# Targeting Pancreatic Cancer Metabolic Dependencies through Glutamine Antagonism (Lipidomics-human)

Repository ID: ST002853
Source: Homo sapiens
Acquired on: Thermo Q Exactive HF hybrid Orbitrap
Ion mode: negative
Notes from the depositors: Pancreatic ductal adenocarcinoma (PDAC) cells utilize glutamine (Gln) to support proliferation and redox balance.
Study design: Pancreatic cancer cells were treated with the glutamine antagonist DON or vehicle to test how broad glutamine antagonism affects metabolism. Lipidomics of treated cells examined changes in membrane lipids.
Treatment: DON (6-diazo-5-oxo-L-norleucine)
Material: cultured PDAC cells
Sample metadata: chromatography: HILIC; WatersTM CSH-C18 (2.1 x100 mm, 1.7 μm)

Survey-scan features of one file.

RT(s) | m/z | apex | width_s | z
543 | 222.9138 | 3.1e4 | 13 | -
543 | 122.9662 | 2.9e4 | 21 | -
543 | 121.5195 | 2.2e4 | 13 | -
544 | 156.9421 | 8.4e4 | 14 | -
544 | 116.0932 | 7.0e4 | 10 | -
544 | 77.7554 | 3.2e4 | 13 | -
544 | 170.9959 | 3.2e4 | 18 | -
544 | 253.1163 | 3.2e4 | 8 | -
544 | 327.0589 | 2.3e4 | 17 | -
544 | 121.4310 | 2.2e4 | 19 | -
545 | 121.4750 | 3.1e4 | 16 | -
545 | 114.0771 | 2.6e4 | 5 | -
545 | 130.0598 | 2.3e4 | 10 | -
545 | 90.9548 | 2.2e4 | 10 | -
545 | 77.7664 | 2.2e4 | 16 | -
547 | 149.0445 | 7.1e4 | 12 | -
547 | 114.9349 | 4.1e4 | 17 | -
547 | 179.0557 | 3.1e4 | 15 | -
548 | 116.0925 | 1.0e5 | 8 | -
548 | 212.0224 | 5.6e4 | 16 | -
548 | 162.9593 | 3.9e4 | 19 | -
549 | 121.4733 | 2.5e4 | 10 | -
549 | 194.9390 | 2.3e4 | 24 | -
549 | 208.9919 | 2.1e4 | 16 | -
550 | 173.9569 | 3.8e4 | 10 | -
552 | 114.0764 | 1.1e5 | 21 | -
552 | 251.1003 | 7.6e4 | 12 | -
552 | 125.8988 | 3.7e4 | 15 | -
552 | 188.0229 | 3.1e4 | 16 | -
552 | 336.0591 | 3.0e4 | 12 | -
552 | 253.9950 | 2.6e4 | 15 | -
552 | 260.0120 | 2.1e4 | 12 | -
553 | 94.9626 | 9.8e4 | 23 | -
553 | 76.9565 | 2.9e4 | 76 | -
553 | 305.0494 | 2.5e4 | 16 | -
554 | 188.0236 | 4.5e4 | 12 | -
554 | 162.9597 | 3.1e4 | 6 | -
554 | 151.0245 | 2.2e4 | 21 | -
556 | 94.9964 | 9.5e4 | 21 | -
556 | 112.0504 | 5.2e4 | 9 | -
556 | 107.0352 | 4.4e4 | 11 | -
556 | 76.9813 | 3.0e4 | 13 | -
556 | 193.9788 | 2.6e4 | 13 | -
556 | 90.9862 | 2.4e4 | 25 | -
556 | 130.1134 | 2.3e4 | 12 | -
557 | 96.9760 | 9.8e4 | 28 | -
557 | 77.7551 | 3.1e4 | 11 | -
557 | 77.7327 | 2.9e4 | 8 | -
557 | 94.9914 | 2.3e4 | 17 | -
560 | 173.9563 | 7.6e4 | 36 | -
560 | 292.8907 | 7.1e4 | 6 | -
560 | 99.9243 | 5.0e4 | 22 | -
560 | 174.9538 | 4.5e4 | 29 | -
560 | 233.9233 | 3.3e4 | 31 | -
560 | 77.7546 | 3.0e4 | 10 | -
560 | 83.0239 | 2.3e4 | 9 | -
561 | 114.9349 | 4.0e4 | 47 | -
561 | 77.7327 | 3.6e4 | 12 | -
563 | 242.0401 | 9.2e4 | 27 | 1
563 | 308.0121 | 2.7e4 | 28 | -
563 | 276.0156 | 2.6e4 | 24 | -
563 | 196.9027 | 2.6e4 | 6 | -
563 | 77.7666 | 2.3e4 | 21 | -
564 | 121.5192 | 2.6e4 | 8 | -
564 | 432.0080 | 2.0e4 | 17 | -
565 | 94.9959 | 9.3e4 | 17 | -
565 | 414.1507 | 5.8e4 | 16 | -
565 | 116.9498 | 5.5e4 | 14 | -
565 | 121.4981 | 5.3e4 | 14 | -
565 | 287.1388 | 4.9e4 | 13 | -
565 | 121.4543 | 4.7e4 | 10 | -
565 | 111.0397 | 4.7e4 | 13 | -
565 | 121.0282 | 4.5e4 | 67 | -
565 | 194.9537 | 3.4e4 | 17 | -
565 | 198.9532 | 3.1e4 | 33 | -
565 | 77.7338 | 3.0e4 | 16 | -
565 | 76.9809 | 2.8e4 | 24 | -
565 | 90.9856 | 2.7e4 | 36 | -
565 | 172.9975 | 2.6e4 | 33 | -
565 | 77.7225 | 2.6e4 | 6 | -
565 | 286.9664 | 2.4e4 | 16 | -
565 | 91.0364 | 2.1e4 | 24 | -
567 | 119.0489 | 1.2e5 | 12 | -
567 | 405.1029 | 1.1e5 | 16 | 1
567 | 77.7328 | 5.4e4 | 8 | -
567 | 192.9106 | 5.3e4 | 23 | -
567 | 399.0955 | 4.6e4 | 15 | 1
567 | 336.8974 | 4.1e4 | 17 | -
567 | 586.1758 | 3.9e4 | 15 | -
567 | 485.9009 | 3.7e4 | 16 | -
567 | 77.7668 | 3.7e4 | 10 | -
567 | 259.9899 | 3.2e4 | 18 | -
567 | 121.5194 | 3.2e4 | 13 | -
567 | 273.8820 | 3.0e4 | 21 | -
567 | 100.9327 | 2.7e4 | 15 | -
567 | 415.1303 | 2.5e4 | 18 | -
567 | 218.0215 | 2.3e4 | 24 | -
567 | 336.0202 | 2.0e4 | 10 | -
567 | 596.2050 | 2.0e4 | 12 | -
569 | 146.9646 | 1.2e5 | 16 | -
569 | 93.0332 | 1.2e5 | 16 | -
569 | 243.0614 | 1.0e5 | 13 | -
569 | 236.0011 | 7.9e4 | 15 | -
569 | 391.1534 | 6.9e4 | 15 | 1
569 | 165.0184 | 6.4e4 | 26 | -
569 | 114.9329 | 5.7e4 | 38 | -
569 | 77.7555 | 4.7e4 | 18 | -
569 | 286.9628 | 4.2e4 | 16 | -
569 | 169.0971 | 3.8e4 | 21 | -
569 | 121.4750 | 3.6e4 | 19 | -
569 | 275.0706 | 3.3e4 | 14 | -
569 | 413.9973 | 2.6e4 | 11 | -
569 | 77.7666 | 2.6e4 | 13 | -
569 | 200.0553 | 2.4e4 | 11 | -
569 | 146.0231 | 2.2e4 | 26 | -
569 | 205.0818 | 2.1e4 | 16 | -
571 | 121.4972 | 7.0e4 | 10 | -
571 | 121.4533 | 6.9e4 | 11 | -
571 | 364.0581 | 6.8e4 | 17 | 1
571 | 190.1399 | 5.7e4 | 12 | -
571 | 170.9960 | 5.5e4 | 41 | -
571 | 77.7561 | 5.3e4 | 13 | -
571 | 173.9569 | 5.1e4 | 17 | -
571 | 121.4760 | 4.6e4 | 14 | -
571 | 135.0567 | 4.4e4 | 11 | -
571 | 190.0469 | 3.9e4 | 16 | -
571 | 77.7218 | 3.5e4 | 10 | -
571 | 580.1584 | 3.4e4 | 13 | 1
571 | 121.4312 | 3.1e4 | 8 | -
571 | 279.9910 | 2.9e4 | 14 | -
571 | 249.9802 | 2.9e4 | 16 | -
571 | 110.9982 | 2.4e4 | 16 | -
572 | 290.0872 | 1.3e5 | 15 | 1
572 | 189.0897 | 1.0e5 | 15 | -
572 | 212.0749 | 6.5e4 | 21 | -
572 | 164.0709 | 3.7e4 | 47 | -
572 | 399.0859 | 3.6e4 | 17 | -
572 | 196.9019 | 3.3e4 | 21 | -
572 | 148.0390 | 2.8e4 | 14 | -
572 | 180.6403 | 2.5e4 | 16 | -
572 | 179.4937 | 2.4e4 | 16 | -
572 | 77.7338 | 2.2e4 | 4 | -
572 | 85.9983 | 2.2e4 | 32 | -
572 | 225.0506 | 2.2e4 | 11 | -
572 | 121.5202 | 2.1e4 | 11 | -
572 | 427.0847 | 2.1e4 | 22 | -
572 | 246.0504 | 2.0e4 | 20 | -
573 | 146.9647 | 1.3e5 | 12 | -
573 | 94.9965 | 7.7e4 | 7 | -
573 | 245.1136 | 4.7e4 | 14 | -
573 | 143.9142 | 4.2e4 | 5 | -
573 | 116.9506 | 4.1e4 | 9 | -
573 | 190.1413 | 4.1e4 | 9 | -
573 | 220.0064 | 3.9e4 | 12 | -
573 | 235.9526 | 3.5e4 | 25 | -
573 | 406.9010 | 2.9e4 | 20 | -
573 | 76.9569 | 2.6e4 | 22 | -
573 | 194.9553 | 2.4e4 | 11 | -
573 | 172.9170 | 2.1e4 | 15 | -
573 | 116.0935 | 2.0e4 | 9 | -
574 | 94.9629 | 9.4e4 | 15 | -
574 | 116.9048 | 4.7e4 | 37 | -
574 | 77.7330 | 4.5e4 | 16 | -
574 | 239.0026 | 3.6e4 | 15 | -
574 | 194.8555 | 3.0e4 | 38 | -
574 | 313.9299 | 2.7e4 | 34 | -
574 | 118.9255 | 2.5e4 | 38 | -
576 | 135.0001 | 5.0e4 | 17 | -
576 | 301.9950 | 3.3e4 | 24 | -
576 | 421.0680 | 2.7e4 | 20 | -
576 | 77.7669 | 2.5e4 | 18 | -
576 | 107.0352 | 2.2e4 | 14 | -
577 | 77.9684 | 4.3e4 | 120 | 1
577 | 121.4992 | 4.1e4 | 12 | -
577 | 121.4769 | 2.7e4 | 12 | -
577 | 77.7679 | 2.2e4 | 9 | -
578 | 156.9422 | 9.5e4 | 9 | -
578 | 121.4545 | 4.0e4 | 12 | -
578 | 77.7341 | 3.3e4 | 9 | -
578 | 77.7564 | 3.1e4 | 10 | -
578 | 341.9871 | 2.8e4 | 14 | -
578 | 117.0740 | 2.1e4 | 12 | -
579 | 155.9458 | 2.7e4 | 10 | -
581 | 107.0349 | 6.0e4 | 9 | -
581 | 78.9657 | 3.3e4 | 55 | -
581 | 94.9913 | 2.7e4 | 14 | -
581 | 369.0976 | 2.3e4 | 16 | -
582 | 360.1292 | 2.7e4 | 16 | -
582 | 169.0978 | 2.4e4 | 16 | -
584 | 174.9540 | 4.7e4 | 22 | -
585 | 232.9824 | 5.1e4 | 13 | -
585 | 114.9366 | 3.0e4 | 28 | -
585 | 267.0240 | 2.5e4 | 11 | -
585 | 77.7327 | 2.1e4 | 5 | -
585 | 162.9596 | 2.0e4 | 14 | -
586 | 94.9626 | 9.1e4 | 14 | -
586 | 173.9566 | 5.5e4 | 12 | -
586 | 222.9139 | 5.0e4 | 24 | -
586 | 244.9731 | 3.5e4 | 10 | -
586 | 90.9544 | 2.8e4 | 44 | -
